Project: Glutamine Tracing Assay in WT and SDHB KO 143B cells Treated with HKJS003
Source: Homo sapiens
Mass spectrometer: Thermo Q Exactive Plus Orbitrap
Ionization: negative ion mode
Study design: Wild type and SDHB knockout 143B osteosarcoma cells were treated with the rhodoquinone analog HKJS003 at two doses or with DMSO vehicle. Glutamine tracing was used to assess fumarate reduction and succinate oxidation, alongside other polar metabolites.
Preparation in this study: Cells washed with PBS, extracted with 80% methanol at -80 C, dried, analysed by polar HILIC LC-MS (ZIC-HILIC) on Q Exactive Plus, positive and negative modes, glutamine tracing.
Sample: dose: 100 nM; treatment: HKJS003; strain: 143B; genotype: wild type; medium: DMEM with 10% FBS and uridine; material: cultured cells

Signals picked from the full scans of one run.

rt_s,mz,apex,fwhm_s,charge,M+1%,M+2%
5,128.034,1.1e6,10,-,-,-
12,106.040,8.7e6,9,-,-,-
12,132.056,1.6e6,9,-,-,-
12,91.029,7.7e5,7,-,-,-
12,136.051,5.3e5,22,-,-,-
15,128.034,1.1e6,12,-,-,-
20,129.091,5.5e5,16,-,-,-
26,85.998,5.1e5,19,-,-,-
27,105.988,6.6e5,64,-,-,-
31,131.035,7.6e5,19,1,7,-
31,93.033,5.1e5,18,-,-,-
33,106.040,8.4e6,7,-,-,-
33,83.024,2.5e6,9,-,-,-
33,132.056,1.6e6,19,-,-,-
33,91.029,9.2e5,10,1,8,-
36,115.075,5.0e5,34,-,-,-
37,94.979,1.9e6,63,-,-,-
45,106.040,7.9e6,6,-,-,-
45,116.927,1.7e6,47,-,-,-
45,166.053,8.3e5,7,-,-,-
45,91.029,7.9e5,7,-,-,-
45,93.033,4.9e5,13,-,-,-
47,115.075,4.8e5,16,1,9,-
52,106.040,6.3e6,6,-,-,-
58,85.998,4.6e5,12,-,-,-
61,106.040,6.1e6,7,-,-,-
61,91.029,7.1e5,16,-,-,-
61,129.091,5.5e5,44,-,-,-
62,166.053,8.3e5,38,-,-,-
65,83.024,2.4e6,58,-,-,-
65,91.029,9.3e5,10,-,-,-
65,82.029,7.7e5,53,-,-,-
65,136.051,4.6e5,44,-,-,-
74,105.988,5.4e5,13,-,-,-
74,93.033,5.2e5,32,-,-,-
87,116.927,1.5e6,38,-,-,-
87,128.034,1.1e6,15,-,-,-
88,80.964,6.3e5,15,-,-,-
90,166.053,8.7e5,10,-,-,-
94,91.029,7.1e5,10,-,-,-
94,93.033,5.0e5,10,-,-,-
96,105.988,5.3e5,62,-,-,-
99,166.053,8.2e5,15,-,-,-
104,93.033,5.0e5,9,-,-,-
107,106.040,5.7e6,7,-,-,-
110,83.024,2.3e6,38,-,-,-
112,128.034,1.0e6,44,-,-,-
112,819.520,7.7e5,9,1,48,29
113,773.535,7.1e5,9,1,47,23
113,747.520,5.9e5,9,-,-,-
116,473.283,2.8e6,9,1,33,6
116,885.551,9.2e5,9,1,55,31
116,883.536,5.3e5,9,1,57,-
116,309.174,6.9e5,7,1,15,-
118,265.148,2.8e6,8,1,12,4
119,281.249,8.3e6,9,1,19,-
119,269.249,2.6e6,9,1,17,2
119,279.233,2.0e6,9,1,18,3
120,255.233,1.9e7,13,-,-,-
120,267.233,2.5e6,9,1,20,1
122,253.217,1.5e7,9,1,17,1
122,241.217,5.3e6,9,1,13,1
122,239.202,2.4e6,8,1,15,-
122,248.080,1.5e6,9,2,26,-
122,846.588,1.1e6,20,1,45,-
122,818.557,9.0e5,14,1,49,-
122,227.201,7.3e6,9,1,16,1
122,225.186,3.5e6,8,1,14,-
123,213.186,2.3e6,10,1,15,-
123,820.573,1.5e6,23,1,48,-
123,792.541,1.0e6,16,1,45,24
124,374.245,1.0e6,9,1,24,3
124,352.076,5.1e5,9,1,22,4
124,236.096,4.7e5,10,1,12,-
125,199.170,3.1e6,10,1,15,-
135,192.048,3.3e7,7,1,11,4
135,333.092,2.2e7,7,1,18,4
135,289.102,6.7e6,7,1,15,4
135,667.191,5.2e5,5,1,35,11
138,556.326,6.4e5,9,1,27,10
142,128.034,1.1e6,55,-,-,-
145,129.091,6.5e5,141,-,-,-
148,132.056,1.4e6,15,-,-,-
149,129.055,2.4e7,4,1,7,1
149,285.126,9.1e5,6,1,16,-
149,93.033,5.3e5,81,-,-,-
151,202.108,1.4e6,7,1,10,-
151,236.093,1.2e6,4,1,11,-
151,166.054,8.1e5,42,-,-,-
151,115.075,7.1e5,277,1,6,-
151,80.964,6.5e5,70,-,-,-
151,526.166,6.3e5,4,1,27,-
157,166.053,9.7e5,22,-,-,-
160,136.051,4.8e5,19,-,-,-
168,106.040,1.0e7,19,-,-,-
168,83.024,2.1e6,52,1,4,-
168,109.040,2.0e6,38,-,-,-
168,145.051,1.7e6,34,-,-,-
168,91.029,1.1e6,32,-,-,-
168,120.056,8.1e5,44,-,-,-
168,163.062,4.9e5,34,-,-,-
168,122.035,4.8e5,25,-,-,-
170,89.023,4.6e5,186,-,-,-
177,115.039,1.7e6,22,1,6,-
182,116.927,7.3e5,12,-,-,-
190,93.033,5.0e5,16,-,-,-
193,106.040,7.2e6,10,-,-,-
193,190.054,7.1e5,31,-,-,-
193,116.927,6.8e5,10,-,-,-
196,91.029,7.8e5,15,-,-,-
199,353.049,3.1e6,12,1,19,4
200,106.040,8.1e6,9,-,-,-
200,83.024,2.5e6,39,-,-,-
200,128.034,1.1e6,12,-,-,-
200,166.053,9.1e5,12,-,-,-
200,82.029,8.2e5,66,-,-,-
202,116.927,6.9e5,20,-,-,-
211,106.040,7.3e6,9,-,-,-
217,183.066,7.2e5,15,1,9,-
218,91.029,1.1e6,19,-,-,-
218,128.034,1.0e6,18,-,-,-
218,116.927,7.2e5,97,-,-,-
224,106.040,1.3e7,10,-,-,-
224,131.035,1.9e6,6,1,7,-
224,118.040,1.4e6,6,1,7,-
224,91.029,1.3e6,35,1,5,-
224,130.040,1.3e6,12,1,7,11
224,136.051,6.5e5,25,-,-,-
224,172.062,5.1e5,6,-,-,-
224,213.089,4.6e5,10,-,-,-
231,106.040,6.8e6,6,-,-,-
231,128.034,1.1e6,15,-,-,-
231,93.033,5.2e5,51,-,-,-
233,168.066,1.2e6,13,1,10,-
241,129.091,5.7e5,45,-,-,-
243,166.053,9.8e5,52,-,-,-
244,106.040,8.5e6,10,-,-,-
246,111.019,4.0e6,13,1,5,-
249,128.034,1.1e6,19,-,-,-
259,87.007,1.7e6,17,-,-,-
260,80.964,6.9e5,9,-,-,-
263,220.101,8.1e5,17,-,-,-
266,83.024,3.0e6,14,-,-,-
266,82.029,1.1e6,16,-,-,-
266,128.034,1.0e6,6,-,-,-
266,81.044,4.8e5,29,-,-,-
267,106.040,1.3e7,12,-,-,-
267,132.056,2.7e6,17,-,-,-
267,91.029,1.5e6,12,1,5,-
267,131.035,1.4e6,16,1,8,-
267,92.024,1.1e6,12,-,-,-
267,130.040,1.0e6,10,1,9,11
267,99.019,6.4e5,13,-,-,-
267,107.024,6.1e5,14,-,-,-
267,90.008,6.0e5,16,-,-,-
267,129.091,5.7e5,12,-,-,-
267,108.019,4.9e5,12,-,-,-
267,93.008,4.7e5,10,-,-,-
269,94.979,2.1e6,180,-,-,-
270,281.099,1.1e6,26,1,11,-
270,88.039,5.1e5,10,-,-,-
271,437.214,1.3e6,16,1,20,-
272,218.103,3.4e7,22,1,10,1
273,307.113,5.3e5,27,-,-,-
275,128.034,9.9e5,9,-,-,-
275,240.085,5.4e5,22,1,10,-
279,82.953,1.1e6,14,-,-,-
280,91.029,1.3e6,10,-,-,-
280,80.964,6.9e5,45,-,-,-
282,106.040,1.1e7,12,-,-,-
282,132.056,2.3e6,13,-,-,-
286,181.050,1.2e6,16,1,9,-
288,106.040,1.0e7,7,-,-,-
290,190.072,1.0e6,17,1,7,-
293,164.071,2.0e7,14,1,10,-
293,111.019,3.4e6,17,1,5,-
293,128.034,9.8e5,26,-,-,-
294,306.058,3.8e6,15,-,-,-
294,408.142,1.7e6,12,1,21,-
295,243.062,6.3e6,15,1,10,1
295,91.029,1.2e6,9,-,-,-
295,147.044,6.4e5,14,1,10,-
296,83.024,1.9e6,10,-,-,-
296,279.039,8.2e5,14,1,14,-
298,129.091,5.7e5,16,-,-,-
299,89.023,2.6e6,6,-,-,-
299,135.970,1.2e6,269,-,-,-
305,89.023,2.9e7,6,-,-,-
306,106.040,1.6e7,12,1,6,2
306,107.035,7.1e6,20,1,5,-
306,132.056,3.8e6,20,1,8,-
306,145.051,3.2e6,20,1,7,-
306,131.035,2.1e6,19,1,6,18
306,91.029,1.6e6,10,-,-,-
306,118.040,1.6e6,19,1,9,-
306,157.051,1.5e6,20,-,-,-
306,171.067,1.5e6,30,-,-,-
306,130.040,1.4e6,24,1,7,8
306,120.056,1.4e6,30,1,8,-
306,134.035,1.3e6,30,-,-,-
